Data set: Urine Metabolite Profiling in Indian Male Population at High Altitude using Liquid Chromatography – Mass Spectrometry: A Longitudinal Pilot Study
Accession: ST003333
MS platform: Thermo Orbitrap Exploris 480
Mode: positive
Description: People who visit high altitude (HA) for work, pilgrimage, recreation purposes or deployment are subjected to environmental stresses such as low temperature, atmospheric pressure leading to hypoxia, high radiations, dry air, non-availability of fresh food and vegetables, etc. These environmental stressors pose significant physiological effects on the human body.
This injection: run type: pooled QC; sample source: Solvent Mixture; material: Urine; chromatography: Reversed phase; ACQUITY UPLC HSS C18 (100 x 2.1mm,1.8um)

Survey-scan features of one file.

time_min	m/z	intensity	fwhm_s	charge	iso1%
1.13	154.0863	7.3e6	4	-	-
1.13	144.0655	6.4e6	9	-	-
1.13	211.1190	5.7e6	4	-	-
1.13	154.0975	4.8e6	6	-	-
1.13	231.1588	4.3e6	11	-	-
1.13	124.0757	3.8e6	4	-	-
1.13	176.1281	3.1e6	4	-	-
1.13	252.0979	2.5e6	4	-	-
1.13	369.2134	2.4e6	14	-	-
1.14	255.0952	1.8e7	7	1	9
1.14	172.0403	1.3e7	4	-	-
1.14	229.1608	7.9e6	11	-	-
1.14	271.0692	6.6e6	5	-	-
1.14	302.0983	5.8e6	7	-	-
1.14	112.0393	5.1e6	6	-	-
1.14	408.0532	4.7e6	6	-	-
1.14	432.1880	3.8e6	6	-	-
1.14	132.0478	3.6e6	4	-	-
1.14	324.0804	3.3e6	6	-	-
1.14	181.0608	3.0e6	6	-	-
1.14	230.1134	2.9e6	5	-	-
1.14	123.0474	2.5e6	6	-	-
1.16	168.1131	1.5e7	3	1	10
1.16	242.0516	1.4e7	5	-	-
1.16	255.1340	1.4e7	5	1	18
1.16	426.0638	1.2e7	6	1	16
1.16	332.1341	6.5e6	4	-	-
1.16	110.0600	4.3e6	9	-	-
1.16	411.1512	3.7e6	4	-	-
1.16	143.0339	2.9e6	7	-	-
1.16	346.1722	2.4e6	6	-	-
1.17	196.0717	2.1e7	5	1	7
1.17	171.1128	1.5e7	6	1	9
1.17	319.0660	1.2e7	7	-	-
1.17	190.0710	1.0e7	11	-	-
1.17	127.0614	8.8e6	5	-	-
1.17	212.0529	5.7e6	5	-	-
1.17	195.0764	4.5e6	4	-	-
1.17	435.1357	4.4e6	4	-	-
1.17	249.0540	3.8e6	6	-	-
1.17	226.3719	3.4e6	31	-	-
1.17	217.1184	3.1e6	17	-	-
1.17	204.0980	2.6e6	5	-	-
1.17	260.0877	2.5e6	4	-	-
1.19	360.0329	1.8e7	5	1	11
1.19	175.1077	1.7e7	3	-	-
1.19	304.0664	1.4e7	5	-	-
1.19	233.1132	1.2e7	7	1	11
1.19	256.0309	1.0e7	6	-	-
1.19	230.9901	7.4e6	6	-	-
1.19	230.1519	7.2e6	12	-	-
1.19	665.1282	6.7e6	4	-	-
1.19	499.1164	6.0e6	6	1	20
1.19	162.0584	5.1e6	6	-	-
1.19	345.1406	4.4e6	12	-	-
1.19	286.0558	4.4e6	4	-	-
1.19	276.0715	4.2e6	4	-	-
1.19	352.1239	4.0e6	5	-	-
1.19	334.1133	3.5e6	5	-	-
1.19	172.0605	3.2e6	12	-	-
1.19	210.0608	3.2e6	4	-	-
1.19	258.0610	2.6e6	4	-	-
1.19	260.1241	2.6e6	10	-	-
1.19	316.1027	2.3e6	6	-	-
1.21	156.0768	1.9e7	6	1	6
1.21	158.0812	1.5e7	4	-	-
1.21	469.1060	9.5e6	6	-	-
1.21	420.1979	9.3e6	7	-	-
1.21	132.0655	8.2e6	7	-	-
1.21	244.1293	5.1e6	5	-	-
1.21	125.0709	4.8e6	12	-	-
1.21	227.1028	4.6e6	14	-	-
1.21	143.0815	4.3e6	8	-	-
1.21	318.1296	3.5e6	16	-	-
1.21	138.0662	2.7e6	4	-	-
1.21	168.0654	2.7e6	9	-	-
1.21	446.1519	2.7e6	4	-	-
1.22	201.0870	2.1e7	7	1	12
1.22	147.0765	2.0e7	6	-	-
1.22	218.1136	1.9e7	7	1	10
1.22	121.0396	1.6e7	6	-	-
1.22	317.0802	1.1e7	7	1	12
1.22	159.0764	8.4e6	7	-	-
1.22	231.1340	7.0e6	6	-	-
1.22	142.0611	4.7e6	5	-	-
1.22	169.0585	4.7e6	6	-	-
1.22	327.0800	4.2e6	7	-	-
1.22	331.1725	3.3e6	7	-	-
1.22	427.1760	3.0e6	4	-	-
1.22	225.0428	2.9e6	7	-	-
1.22	145.0972	2.5e6	4	-	-
1.24	240.1343	1.4e7	5	1	13
1.24	305.0980	9.9e6	6	1	17
1.24	424.0911	9.4e6	11	-	-
1.24	171.0876	8.9e6	4	-	-
1.24	240.0952	7.9e6	7	-	-
1.24	148.0605	7.2e6	6	-	-
1.24	246.0873	6.5e6	5	-	-
1.24	173.1397	5.5e6	4	-	-
1.24	387.1988	4.9e6	9	1	24
